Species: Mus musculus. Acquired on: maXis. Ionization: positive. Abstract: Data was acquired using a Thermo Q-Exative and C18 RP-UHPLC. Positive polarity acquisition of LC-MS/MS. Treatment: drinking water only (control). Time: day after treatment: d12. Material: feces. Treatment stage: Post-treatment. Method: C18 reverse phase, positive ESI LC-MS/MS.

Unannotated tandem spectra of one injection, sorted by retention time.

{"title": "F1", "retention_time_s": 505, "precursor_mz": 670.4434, "masses": [117.093, 157.125, 207.997, 272.160, 273.155, 313.201, 331.210, 361.243, 371.195, 409.257, 448.295, 487.115, 574.378, 610.413, 610.736, 641.444, 641.941, 652.780, 667.396, 667.507, 668.440, 670.445], "heights": [2, 2, 2, 2, 2, 2, 3, 2, 2, 2, 2, 2, 2, 2, 3, 13, 6, 2, 3, 2, 2, 100]}

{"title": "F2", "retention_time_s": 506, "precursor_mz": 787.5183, "masses": [79.065, 108.086, 115.080, 117.091, 131.068, 157.103, 175.137, 175.170, 186.128, 206.149, 297.162, 309.228, 333.158, 391.195, 565.322, 566.320, 623.353, 713.819, 758.525, 759.009, 760.021, 787.517], "heights": [2, 4, 1, 1, 3, 2, 2, 2, 2, 1, 2, 1, 2, 1, 2, 2, 2, 1, 3, 2, 2, 100]}

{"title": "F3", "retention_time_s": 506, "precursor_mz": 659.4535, "masses": [117.054, 117.090, 161.141, 175.097, 186.108, 219.173, 314.203, 331.180, 389.217, 447.260, 502.348, 505.300, 506.305, 526.345, 563.348, 564.350, 600.065, 600.731, 621.381, 633.076, 657.479, 659.458], "heights": [45, 33, 26, 72, 32, 26, 33, 28, 42, 100, 24, 68, 29, 27, 29, 26, 30, 37, 48, 24, 31, 30]}

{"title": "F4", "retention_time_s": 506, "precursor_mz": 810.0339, "masses": [108.088, 131.070, 157.126, 175.130, 337.247, 345.251, 353.229, 377.190, 389.253, 435.234, 447.297, 450.184, 593.276, 593.383, 601.351, 680.869, 776.999, 779.200, 780.532, 781.026, 807.363, 810.035], "heights": [5, 3, 2, 2, 2, 3, 2, 3, 5, 3, 4, 2, 2, 2, 2, 2, 4, 2, 2, 3, 2, 100]}

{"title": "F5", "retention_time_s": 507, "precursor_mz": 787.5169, "masses": [79.070, 103.078, 108.093, 117.091, 157.122, 158.080, 221.142, 233.177, 244.171, 274.170, 313.200, 333.151, 389.258, 623.368, 681.447, 739.464, 740.435, 758.517, 759.013, 779.521, 783.116, 787.517], "heights": [2, 1, 1, 2, 3, 2, 1, 2, 1, 1, 2, 1, 3, 1, 1, 1, 1, 3, 2, 1, 1, 100]}

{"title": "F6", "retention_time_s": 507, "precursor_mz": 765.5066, "masses": [87.044, 108.085, 117.092, 233.174, 313.205, 347.168, 373.229, 389.251, 429.277, 454.970, 521.295, 522.325, 617.936, 621.426, 638.398, 663.955, 695.429, 736.498, 737.006, 755.044, 763.810, 765.503], "heights": [2, 2, 3, 2, 2, 2, 2, 3, 1, 1, 1, 1, 1, 1, 1, 2, 1, 4, 4, 1, 1, 100]}

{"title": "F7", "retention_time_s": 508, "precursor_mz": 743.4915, "masses": [87.045, 97.067, 99.083, 108.088, 117.091, 137.108, 157.101, 157.122, 175.135, 205.113, 226.030, 317.158, 361.188, 429.283, 650.110, 684.160, 709.447, 711.934, 714.487, 714.992, 737.582, 743.490], "heights": [2, 1, 2, 2, 4, 2, 2, 2, 2, 2, 2, 2, 2, 2, 2, 2, 3, 2, 5, 3, 2, 100]}

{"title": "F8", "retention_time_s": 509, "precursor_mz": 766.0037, "masses": [99.080, 115.076, 117.088, 137.108, 157.123, 175.140, 313.198, 347.162, 389.252, 405.210, 477.369, 505.337, 522.310, 695.414, 708.113, 736.496, 736.997, 737.485, 763.509, 763.548, 764.501, 766.005], "heights": [3, 5, 2, 1, 2, 2, 2, 2, 3, 3, 2, 2, 2, 2, 1, 2, 3, 2, 2, 2, 2, 100]}

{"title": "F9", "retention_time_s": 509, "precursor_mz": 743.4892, "masses": [84.083, 117.092, 175.132, 216.128, 233.176, 328.242, 361.184, 389.244, 429.280, 477.259, 506.337, 535.331, 683.454, 683.793, 684.114, 709.447, 714.479, 715.495, 715.989, 740.509, 741.745, 743.489], "heights": [1, 2, 2, 1, 1, 1, 2, 1, 1, 2, 1, 1, 1, 2, 2, 1, 4, 1, 2, 1, 1, 100]}

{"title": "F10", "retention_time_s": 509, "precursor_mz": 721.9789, "masses": [108.087, 115.077, 117.090, 131.065, 137.107, 139.053, 157.124, 175.135, 205.119, 233.174, 259.080, 375.197, 554.860, 632.944, 664.109, 664.435, 665.413, 667.087, 692.466, 704.119, 718.486, 721.976], "heights": [2, 2, 4, 2, 2, 2, 2, 2, 2, 3, 2, 2, 2, 2, 3, 3, 2, 2, 6, 2, 3, 100]}

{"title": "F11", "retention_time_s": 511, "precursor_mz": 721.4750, "masses": [99.082, 115.076, 117.094, 143.081, 144.073, 157.123, 175.136, 219.121, 291.209, 371.245, 389.258, 469.768, 491.288, 664.772, 692.473, 692.977, 693.480, 714.454, 718.460, 718.940, 719.495, 721.476], "heights": [2, 2, 2, 1, 1, 1, 1, 1, 1, 1, 2, 1, 1, 1, 3, 3, 1, 1, 1, 1, 1, 100]}

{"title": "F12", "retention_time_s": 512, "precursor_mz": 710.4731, "masses": [99.081, 103.037, 115.077, 117.090, 161.081, 175.129, 233.177, 313.187, 375.196, 389.248, 433.238, 435.256, 491.278, 549.315, 607.368, 608.365, 648.749, 654.089, 654.752, 665.406, 666.407, 707.461], "heights": [38, 60, 35, 100, 67, 55, 51, 33, 82, 52, 45, 40, 61, 49, 55, 37, 42, 42, 33, 56, 35, 46]}

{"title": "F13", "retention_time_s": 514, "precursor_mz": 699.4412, "masses": [63.022, 87.040, 99.080, 115.072, 117.088, 158.958, 232.125, 327.210, 337.090, 363.191, 389.215, 639.398, 639.737, 640.073, 640.392, 670.437, 670.943, 679.418, 689.031, 697.059, 697.729, 699.441], "heights": [4, 3, 5, 4, 6, 5, 4, 4, 3, 4, 7, 7, 7, 7, 4, 9, 6, 5, 4, 5, 4, 100]}

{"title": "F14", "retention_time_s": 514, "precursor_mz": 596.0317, "masses": [89.059, 117.088, 133.082, 151.066, 175.130, 175.162, 203.054, 255.051, 371.231, 389.249, 390.252, 418.217, 447.282, 462.266, 476.760, 491.788, 563.373, 576.713, 578.359, 592.336, 592.695, 596.029], "heights": [11, 9, 11, 9, 12, 12, 15, 9, 9, 11, 9, 8, 9, 14, 9, 14, 8, 15, 11, 9, 8, 100]}

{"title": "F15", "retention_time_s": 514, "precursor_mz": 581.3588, "masses": [100.020, 115.072, 226.944, 301.135, 353.188, 388.262, 389.238, 396.207, 411.243, 421.197, 429.280, 447.281, 458.211, 491.316, 493.275, 503.812, 505.323, 536.350, 562.015, 567.302, 579.335, 581.353], "heights": [9, 12, 9, 11, 12, 12, 21, 14, 11, 9, 14, 10, 10, 9, 9, 9, 11, 10, 22, 11, 23, 100]}

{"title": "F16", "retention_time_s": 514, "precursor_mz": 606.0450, "masses": [89.059, 111.119, 175.129, 245.076, 325.200, 327.218, 344.182, 345.722, 389.241, 404.229, 408.750, 447.287, 535.356, 539.297, 551.706, 571.022, 572.943, 581.347, 581.691, 603.362, 604.408, 606.045], "heights": [9, 10, 14, 12, 9, 13, 9, 10, 9, 15, 9, 9, 9, 12, 9, 9, 10, 13, 11, 16, 13, 100]}

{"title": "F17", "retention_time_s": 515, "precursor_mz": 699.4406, "masses": [117.087, 159.116, 273.128, 331.161, 389.217, 396.238, 447.277, 463.283, 477.291, 485.288, 639.415, 639.744, 640.092, 652.412, 661.429, 670.439, 670.941, 671.450, 671.954, 696.403, 697.047, 699.440], "heights": [2, 2, 2, 2, 2, 2, 2, 2, 2, 2, 4, 2, 3, 2, 2, 5, 3, 3, 2, 2, 2, 100]}

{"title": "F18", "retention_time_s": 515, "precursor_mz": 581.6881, "masses": [99.095, 103.036, 117.086, 158.963, 255.150, 302.135, 327.225, 351.215, 351.668, 363.156, 380.238, 389.235, 390.246, 390.309, 403.184, 439.236, 470.772, 512.291, 571.339, 579.328, 579.701, 581.685], "heights": [9, 8, 28, 7, 11, 10, 10, 12, 8, 19, 8, 9, 7, 9, 10, 8, 8, 12, 18, 14, 8, 100]}

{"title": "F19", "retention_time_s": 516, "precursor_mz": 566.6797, "masses": [87.042, 90.975, 95.088, 117.089, 133.082, 161.108, 175.125, 226.943, 294.246, 313.191, 319.127, 331.198, 389.242, 418.244, 420.386, 468.759, 493.282, 505.276, 547.595, 558.723, 563.357, 566.678], "heights": [25, 16, 15, 26, 20, 14, 18, 16, 15, 17, 19, 18, 22, 22, 14, 14, 15, 16, 14, 16, 17, 100]}

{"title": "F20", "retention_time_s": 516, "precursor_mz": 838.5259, "masses": [90.975, 131.075, 166.128, 197.766, 209.101, 277.158, 312.210, 349.201, 387.221, 408.247, 435.206, 471.099, 505.326, 512.793, 551.290, 725.431, 786.494, 810.022, 811.000, 811.850, 835.488, 838.522], "heights": [2, 2, 2, 3, 3, 2, 3, 2, 3, 2, 2, 2, 3, 2, 3, 2, 3, 3, 2, 2, 2, 100]}

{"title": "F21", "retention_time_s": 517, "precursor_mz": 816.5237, "masses": [89.109, 103.037, 191.090, 215.147, 308.911, 343.887, 389.239, 390.251, 391.184, 449.233, 505.322, 572.364, 595.372, 624.385, 681.406, 739.427, 740.426, 788.029, 797.499, 798.463, 811.526, 816.523], "heights": [1, 1, 1, 2, 1, 1, 4, 1, 1, 2, 2, 2, 2, 1, 1, 2, 2, 1, 2, 3, 1, 100]}

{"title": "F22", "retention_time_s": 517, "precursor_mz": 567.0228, "masses": [90.979, 99.081, 101.043, 103.038, 123.086, 158.962, 313.187, 331.205, 349.181, 350.177, 371.228, 377.172, 389.243, 403.734, 418.258, 435.204, 447.284, 465.260, 471.395, 505.329, 534.325, 567.024], "heights": [21, 13, 12, 15, 13, 18, 14, 18, 26, 15, 13, 13, 22, 13, 13, 13, 19, 16, 13, 18, 16, 100]}

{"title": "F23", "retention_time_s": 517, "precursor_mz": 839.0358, "masses": [99.086, 108.087, 117.088, 133.085, 160.070, 230.121, 331.220, 380.247, 389.250, 392.103, 491.317, 505.330, 551.289, 621.425, 684.767, 782.189, 783.460, 792.179, 809.537, 810.705, 837.275, 839.035], "heights": [4, 4, 7, 3, 3, 3, 3, 3, 3, 3, 4, 5, 4, 3, 3, 3, 7, 3, 10, 3, 3, 100]}

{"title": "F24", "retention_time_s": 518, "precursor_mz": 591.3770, "masses": [109.101, 137.096, 138.021, 139.065, 159.118, 168.101, 172.122, 233.116, 291.158, 344.197, 353.711, 382.238, 433.237, 447.289, 447.332, 567.683, 588.625, 588.872, 589.015, 589.360, 589.694, 591.375], "heights": [11, 8, 6, 7, 7, 7, 6, 7, 6, 8, 7, 6, 7, 9, 8, 7, 7, 8, 7, 11, 7, 100]}

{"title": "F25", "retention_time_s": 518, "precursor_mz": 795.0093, "masses": [99.079, 117.097, 157.098, 175.132, 233.169, 336.221, 371.227, 493.302, 637.377, 737.477, 747.813, 753.494, 757.505, 765.498, 766.008, 766.488, 766.987, 791.567, 791.842, 792.167, 793.506, 795.009], "heights": [2, 3, 2, 3, 4, 2, 2, 2, 2, 2, 2, 2, 2, 3, 3, 2, 2, 2, 2, 3, 4, 100]}

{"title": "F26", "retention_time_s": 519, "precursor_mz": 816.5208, "masses": [90.061, 100.084, 115.072, 117.089, 147.065, 157.097, 157.117, 173.096, 175.131, 235.117, 333.147, 371.229, 389.241, 454.223, 507.268, 624.355, 739.431, 783.500, 787.537, 788.028, 789.525, 816.520], "heights": [2, 2, 3, 2, 2, 3, 2, 2, 3, 2, 3, 3, 2, 2, 3, 2, 2, 4, 3, 3, 2, 100]}

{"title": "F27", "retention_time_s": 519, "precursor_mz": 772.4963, "masses": [103.035, 108.085, 117.088, 137.105, 157.119, 175.128, 184.893, 194.151, 225.789, 303.134, 313.202, 361.174, 419.223, 505.324, 605.806, 652.383, 655.409, 743.996, 744.500, 747.786, 767.456, 772.494], "heights": [2, 3, 4, 1, 3, 3, 1, 1, 2, 1, 1, 2, 3, 1, 1, 1, 2, 1, 2, 1, 2, 100]}

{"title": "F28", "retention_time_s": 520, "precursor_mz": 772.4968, "masses": [107.090, 108.086, 117.091, 147.064, 157.108, 175.130, 186.125, 226.948, 288.205, 362.192, 396.655, 447.285, 477.287, 535.303, 651.387, 709.425, 712.806, 743.495, 743.993, 744.493, 769.453, 772.496], "heights": [1, 1, 2, 1, 1, 2, 1, 1, 1, 1, 1, 2, 1, 2, 2, 1, 1, 3, 1, 1, 1, 100]}

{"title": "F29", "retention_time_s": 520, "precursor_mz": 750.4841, "masses": [101.093, 103.037, 115.075, 117.090, 157.122, 175.128, 233.176, 375.193, 376.205, 433.232, 563.380, 607.358, 665.399, 714.968, 721.476, 721.987, 747.468, 747.803, 748.138, 748.480, 748.808, 750.485], "heights": [2, 2, 2, 3, 3, 4, 2, 3, 2, 2, 2, 2, 2, 2, 2, 2, 4, 8, 5, 8, 3, 100]}

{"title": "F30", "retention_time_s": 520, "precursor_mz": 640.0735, "masses": [95.050, 99.077, 117.090, 133.084, 173.075, 256.888, 324.866, 389.244, 391.226, 435.253, 491.291, 520.785, 580.719, 581.033, 597.329, 615.370, 637.191, 637.391, 637.727, 638.052, 638.395, 640.074], "heights": [10, 9, 12, 12, 10, 11, 10, 10, 11, 11, 11, 10, 28, 13, 12, 11, 15, 15, 17, 14, 22, 100]}

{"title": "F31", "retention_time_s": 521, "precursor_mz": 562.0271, "masses": [99.077, 117.088, 134.965, 157.146, 201.138, 240.917, 272.085, 282.232, 330.209, 350.179, 360.852, 364.386, 375.205, 388.247, 389.243, 400.747, 411.262, 447.366, 448.293, 452.282, 559.675, 562.023], "heights": [16, 18, 17, 16, 15, 19, 15, 14, 16, 17, 19, 17, 15, 15, 22, 15, 15, 16, 17, 15, 17, 100]}

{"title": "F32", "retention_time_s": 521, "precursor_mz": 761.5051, "masses": [89.056, 100.088, 103.039, 117.094, 119.068, 175.131, 177.109, 186.118, 197.113, 205.105, 245.091, 303.138, 361.176, 419.218, 477.266, 563.363, 593.342, 703.109, 709.431, 758.486, 759.005, 759.500], "heights": [25, 26, 41, 30, 26, 32, 25, 31, 41, 29, 28, 31, 53, 28, 32, 31, 40, 45, 48, 100, 63, 28]}

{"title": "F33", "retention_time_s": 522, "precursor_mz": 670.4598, "masses": [89.062, 117.090, 255.161, 313.204, 331.210, 375.223, 390.253, 401.268, 447.295, 448.303, 505.338, 607.373, 610.071, 610.418, 610.744, 611.089, 614.726, 615.081, 662.694, 667.397, 668.758, 670.458], "heights": [2, 3, 2, 2, 2, 2, 2, 2, 3, 2, 2, 2, 2, 2, 2, 2, 2, 2, 2, 2, 2, 100]}

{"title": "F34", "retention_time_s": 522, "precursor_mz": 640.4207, "masses": [117.092, 144.080, 344.207, 365.216, 381.232, 389.250, 396.768, 429.282, 461.288, 527.329, 550.360, 563.381, 580.733, 583.333, 585.387, 585.738, 593.388, 596.028, 615.746, 637.408, 638.067, 640.420], "heights": [14, 8, 8, 7, 8, 8, 7, 9, 7, 7, 7, 7, 11, 8, 9, 8, 7, 7, 9, 12, 9, 100]}

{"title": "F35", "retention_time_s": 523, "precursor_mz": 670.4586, "masses": [103.037, 115.078, 117.090, 144.068, 157.123, 177.118, 343.221, 349.187, 389.252, 447.294, 470.277, 479.244, 610.080, 610.408, 610.732, 622.422, 623.393, 625.741, 667.408, 668.396, 668.746, 670.460], "heights": [1, 2, 3, 1, 1, 1, 1, 1, 1, 2, 1, 1, 2, 1, 1, 1, 1, 1, 2, 2, 2, 100]}

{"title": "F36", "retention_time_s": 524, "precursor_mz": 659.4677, "masses": [87.044, 103.043, 115.076, 117.092, 175.136, 233.177, 313.201, 331.208, 371.248, 389.252, 390.252, 429.282, 447.296, 487.331, 503.380, 505.338, 506.331, 561.362, 563.378, 621.419, 622.417, 640.089], "heights": [23, 35, 27, 53, 44, 33, 46, 50, 34, 95, 33, 23, 80, 25, 23, 100, 32, 26, 52, 41, 27, 37]}

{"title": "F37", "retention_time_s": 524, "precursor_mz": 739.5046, "masses": [99.080, 103.041, 117.092, 161.081, 233.173, 255.156, 313.199, 375.201, 389.247, 491.285, 503.314, 549.331, 607.363, 665.412, 670.460, 670.967, 678.458, 718.808, 719.149, 723.452, 736.492, 737.502], "heights": [58, 43, 53, 45, 38, 38, 42, 50, 49, 38, 42, 71, 43, 76, 57, 46, 52, 68, 40, 40, 100, 42]}

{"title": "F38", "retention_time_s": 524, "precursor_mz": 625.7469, "masses": [99.079, 108.084, 117.091, 133.086, 144.075, 175.135, 233.175, 289.166, 294.944, 389.251, 415.977, 477.991, 541.013, 570.726, 571.049, 601.715, 622.031, 622.720, 623.038, 623.386, 624.039, 625.746], "heights": [9, 8, 9, 8, 8, 8, 11, 8, 8, 13, 8, 8, 9, 8, 7, 8, 36, 13, 63, 13, 24, 100]}

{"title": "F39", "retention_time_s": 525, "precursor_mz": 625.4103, "masses": [117.091, 125.992, 151.104, 267.948, 288.929, 290.928, 349.968, 351.961, 415.981, 447.298, 475.989, 477.990, 505.340, 527.324, 540.008, 541.009, 558.015, 622.033, 622.726, 623.040, 623.385, 625.407], "heights": [5, 4, 4, 5, 5, 6, 5, 6, 8, 10, 6, 6, 6, 5, 16, 6, 5, 100, 8, 51, 12, 67]}

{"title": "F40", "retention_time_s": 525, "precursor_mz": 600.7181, "masses": [117.094, 169.098, 207.126, 256.128, 313.197, 361.224, 363.168, 367.221, 371.245, 382.233, 389.246, 403.235, 411.241, 436.229, 447.291, 466.293, 505.342, 527.316, 581.384, 581.715, 589.966, 600.720], "heights": [11, 7, 6, 6, 11, 6, 6, 8, 6, 8, 7, 8, 7, 6, 11, 8, 7, 7, 8, 6, 7, 100]}

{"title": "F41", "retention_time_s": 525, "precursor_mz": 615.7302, "masses": [89.060, 117.092, 166.094, 222.908, 337.240, 345.181, 375.209, 389.247, 404.234, 426.259, 447.288, 448.758, 476.798, 505.341, 517.193, 520.326, 563.376, 593.361, 594.054, 596.396, 613.896, 615.725], "heights": [12, 12, 15, 14, 13, 14, 16, 16, 13, 15, 16, 10, 14, 16, 10, 11, 12, 11, 10, 11, 13, 100]}

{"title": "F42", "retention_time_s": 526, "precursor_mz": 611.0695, "masses": [133.090, 157.104, 157.129, 177.112, 197.110, 313.194, 360.213, 389.218, 389.254, 407.189, 418.240, 476.285, 476.774, 495.268, 505.798, 523.315, 563.373, 567.335, 608.372, 608.717, 609.362, 611.069], "heights": [7, 7, 5, 7, 8, 9, 6, 12, 8, 9, 8, 8, 9, 5, 6, 6, 7, 6, 8, 7, 6, 100]}

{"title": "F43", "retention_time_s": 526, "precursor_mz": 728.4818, "masses": [90.980, 99.081, 108.086, 115.073, 117.092, 166.093, 186.121, 313.199, 389.218, 389.257, 447.294, 477.315, 631.409, 673.459, 690.469, 699.488, 699.977, 700.468, 700.973, 703.460, 703.781, 728.481], "heights": [2, 2, 2, 2, 2, 2, 2, 2, 1, 2, 2, 1, 1, 3, 2, 4, 4, 2, 1, 2, 2, 100]}

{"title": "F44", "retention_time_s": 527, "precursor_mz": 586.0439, "masses": [87.045, 116.069, 122.064, 144.078, 157.101, 186.123, 214.258, 257.138, 319.141, 330.203, 349.187, 371.246, 389.250, 417.257, 447.295, 476.292, 505.339, 506.339, 534.334, 545.375, 582.732, 586.042], "heights": [7, 6, 7, 7, 7, 7, 7, 13, 9, 7, 8, 8, 9, 14, 7, 7, 9, 11, 10, 6, 6, 100]}

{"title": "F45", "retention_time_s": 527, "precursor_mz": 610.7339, "masses": [99.094, 115.088, 157.122, 175.136, 313.196, 316.180, 389.260, 407.215, 411.758, 418.248, 447.258, 447.291, 451.244, 469.794, 505.328, 535.321, 563.378, 586.061, 587.516, 608.046, 608.370, 610.735], "heights": [5, 7, 5, 10, 13, 8, 9, 6, 7, 6, 6, 12, 6, 5, 7, 6, 6, 8, 5, 11, 7, 100]}

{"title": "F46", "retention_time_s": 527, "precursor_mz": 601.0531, "masses": [117.088, 157.126, 197.113, 233.170, 303.139, 389.251, 393.209, 397.227, 404.235, 440.270, 440.763, 445.275, 447.288, 454.780, 471.795, 498.303, 505.339, 509.284, 558.020, 559.101, 581.398, 601.051], "heights": [16, 13, 15, 14, 13, 44, 13, 17, 13, 15, 16, 15, 13, 16, 13, 15, 26, 14, 13, 13, 22, 100]}

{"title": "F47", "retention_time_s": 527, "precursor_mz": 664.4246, "masses": [89.061, 99.084, 103.038, 133.086, 177.110, 188.101, 197.117, 217.099, 221.136, 346.704, 361.224, 382.226, 389.217, 396.252, 435.252, 468.277, 505.334, 600.749, 621.414, 661.447, 662.747, 664.428], "heights": [8, 7, 9, 13, 8, 17, 10, 8, 9, 7, 9, 11, 10, 10, 8, 7, 9, 9, 7, 12, 12, 100]}

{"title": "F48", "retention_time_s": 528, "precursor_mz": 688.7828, "masses": [115.075, 117.094, 133.089, 243.144, 357.235, 391.227, 397.231, 407.219, 419.227, 444.777, 505.334, 563.346, 571.359, 629.420, 629.753, 630.438, 634.101, 639.395, 667.426, 673.689, 686.766, 688.781], "heights": [8, 8, 7, 5, 6, 6, 7, 5, 9, 6, 6, 6, 7, 10, 9, 6, 6, 7, 6, 6, 7, 100]}

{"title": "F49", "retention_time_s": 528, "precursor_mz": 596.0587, "masses": [89.058, 103.041, 115.072, 117.094, 133.087, 161.019, 177.111, 188.107, 363.175, 376.208, 389.252, 389.733, 407.228, 447.286, 448.297, 454.269, 476.777, 510.298, 591.646, 592.880, 593.701, 596.056], "heights": [6, 6, 6, 6, 8, 6, 8, 9, 7, 11, 12, 6, 6, 7, 6, 6, 6, 7, 6, 9, 18, 100]}

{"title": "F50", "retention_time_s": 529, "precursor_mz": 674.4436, "masses": [117.094, 361.223, 382.223, 521.317, 549.337, 561.364, 614.739, 615.080, 615.413, 619.404, 621.424, 623.400, 641.942, 649.417, 670.447, 670.961, 671.460, 671.762, 671.959, 672.086, 672.464, 674.440], "heights": [9, 4, 5, 5, 6, 5, 9, 5, 6, 5, 5, 5, 4, 5, 5, 30, 26, 9, 11, 4, 8, 100]}

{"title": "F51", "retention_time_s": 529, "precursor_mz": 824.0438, "masses": [97.066, 100.024, 117.090, 118.096, 131.069, 133.087, 157.106, 157.122, 175.135, 186.125, 231.135, 255.152, 314.196, 347.167, 389.253, 447.288, 448.298, 781.492, 781.555, 787.540, 812.526, 824.043], "heights": [2, 2, 5, 2, 3, 2, 6, 3, 2, 2, 2, 2, 2, 2, 4, 2, 2, 2, 3, 2, 2, 100]}

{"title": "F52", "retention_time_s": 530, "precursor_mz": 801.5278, "masses": [99.085, 103.042, 108.084, 157.124, 175.135, 186.120, 215.168, 303.163, 313.199, 331.211, 361.182, 389.245, 427.169, 477.263, 512.667, 519.307, 593.385, 766.016, 772.519, 773.533, 799.483, 801.527], "heights": [2, 1, 3, 2, 2, 2, 2, 1, 2, 2, 2, 2, 1, 1, 1, 1, 1, 1, 2, 1, 2, 100]}

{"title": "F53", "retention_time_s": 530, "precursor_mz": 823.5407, "masses": [117.091, 157.103, 175.135, 231.156, 274.972, 347.167, 405.205, 463.248, 505.327, 578.762, 637.380, 679.450, 695.382, 744.469, 766.175, 767.174, 781.823, 787.538, 794.536, 811.505, 812.042, 823.541], "heights": [3, 2, 4, 2, 2, 3, 2, 4, 2, 2, 3, 3, 2, 2, 2, 2, 2, 2, 2, 2, 2, 100]}

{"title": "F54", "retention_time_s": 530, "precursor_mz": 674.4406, "masses": [133.085, 177.112, 221.139, 345.699, 351.208, 373.230, 381.245, 419.259, 491.280, 491.319, 614.752, 615.081, 615.405, 619.755, 641.930, 658.404, 670.957, 671.462, 671.751, 671.951, 672.448, 674.441], "heights": [5, 6, 5, 5, 5, 4, 4, 4, 5, 4, 7, 11, 4, 4, 4, 5, 25, 13, 5, 5, 8, 100]}

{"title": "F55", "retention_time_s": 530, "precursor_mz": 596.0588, "masses": [87.049, 89.060, 109.078, 174.120, 330.199, 349.180, 365.222, 388.228, 405.214, 424.282, 447.294, 448.286, 477.275, 505.333, 506.337, 523.313, 554.862, 563.852, 581.127, 592.371, 593.696, 596.058], "heights": [8, 7, 10, 7, 6, 11, 7, 9, 6, 6, 11, 6, 6, 9, 9, 7, 6, 10, 7, 6, 6, 100]}

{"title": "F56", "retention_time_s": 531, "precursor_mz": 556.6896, "masses": [99.094, 144.084, 158.963, 222.908, 240.918, 301.170, 313.192, 331.217, 335.203, 347.173, 351.223, 389.245, 395.252, 417.264, 417.731, 433.272, 438.248, 463.244, 505.326, 523.253, 545.364, 556.689], "heights": [17, 15, 22, 21, 18, 18, 37, 17, 15, 26, 26, 21, 18, 15, 16, 15, 18, 15, 20, 16, 20, 100]}

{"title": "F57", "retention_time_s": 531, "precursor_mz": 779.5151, "masses": [99.081, 115.075, 137.108, 157.122, 175.136, 233.175, 255.168, 375.204, 383.243, 447.294, 491.280, 505.332, 506.341, 549.336, 717.460, 722.472, 737.816, 750.521, 751.010, 751.533, 775.610, 779.515], "heights": [2, 2, 1, 3, 2, 2, 1, 1, 1, 3, 1, 2, 2, 2, 2, 1, 2, 4, 2, 2, 1, 100]}

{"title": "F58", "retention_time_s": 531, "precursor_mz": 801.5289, "masses": [115.072, 117.093, 175.134, 201.116, 313.202, 389.250, 419.224, 447.302, 477.293, 536.317, 563.340, 593.382, 679.459, 709.421, 742.146, 762.497, 772.529, 773.514, 781.832, 798.489, 799.487, 801.528], "heights": [2, 2, 2, 1, 2, 2, 2, 2, 2, 2, 1, 2, 2, 2, 2, 2, 3, 3, 2, 2, 2, 100]}

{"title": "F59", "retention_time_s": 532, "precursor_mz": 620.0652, "masses": [125.992, 186.964, 274.933, 287.948, 289.942, 290.924, 315.178, 331.953, 351.963, 413.976, 415.973, 421.233, 455.985, 475.996, 477.990, 505.285, 540.006, 541.007, 558.015, 560.018, 596.388, 620.065], "heights": [11, 12, 11, 17, 11, 17, 12, 12, 14, 18, 15, 16, 34, 19, 34, 11, 100, 14, 25, 12, 12, 92]}

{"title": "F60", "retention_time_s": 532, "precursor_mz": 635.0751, "masses": [97.066, 115.077, 117.090, 158.963, 175.129, 177.115, 300.883, 359.205, 391.226, 421.198, 425.259, 476.282, 476.794, 505.331, 525.856, 561.367, 579.681, 611.250, 613.030, 616.067, 633.419, 635.075], "heights": [12, 14, 9, 12, 8, 16, 9, 14, 10, 8, 11, 10, 9, 9, 10, 10, 8, 9, 8, 11, 10, 100]}

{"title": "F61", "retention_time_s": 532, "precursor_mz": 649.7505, "masses": [177.110, 313.189, 331.212, 361.219, 407.238, 440.247, 447.289, 497.809, 505.333, 513.308, 519.323, 520.819, 590.048, 590.404, 625.382, 627.723, 630.081, 630.416, 630.753, 631.073, 648.186, 649.746], "heights": [12, 11, 12, 17, 12, 15, 16, 13, 12, 13, 14, 14, 13, 17, 15, 16, 25, 13, 32, 12, 17, 100]}

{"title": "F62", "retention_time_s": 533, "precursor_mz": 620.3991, "masses": [103.038, 127.989, 245.933, 288.936, 290.929, 331.953, 334.341, 351.958, 373.962, 391.229, 391.978, 393.970, 413.975, 415.966, 455.991, 457.983, 476.001, 477.991, 540.005, 558.015, 561.361, 620.397], "heights": [7, 9, 8, 7, 7, 20, 7, 10, 7, 8, 8, 11, 12, 9, 26, 15, 14, 32, 65, 23, 8, 100]}

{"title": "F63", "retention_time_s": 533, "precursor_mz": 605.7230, "masses": [89.062, 97.072, 108.081, 117.095, 319.195, 333.153, 361.216, 389.245, 431.222, 432.256, 438.264, 446.266, 463.296, 479.289, 489.308, 497.299, 563.375, 579.363, 586.367, 603.416, 604.011, 605.724], "heights": [9, 9, 8, 11, 8, 7, 8, 9, 9, 8, 9, 9, 9, 7, 8, 11, 7, 8, 8, 14, 7, 100]}
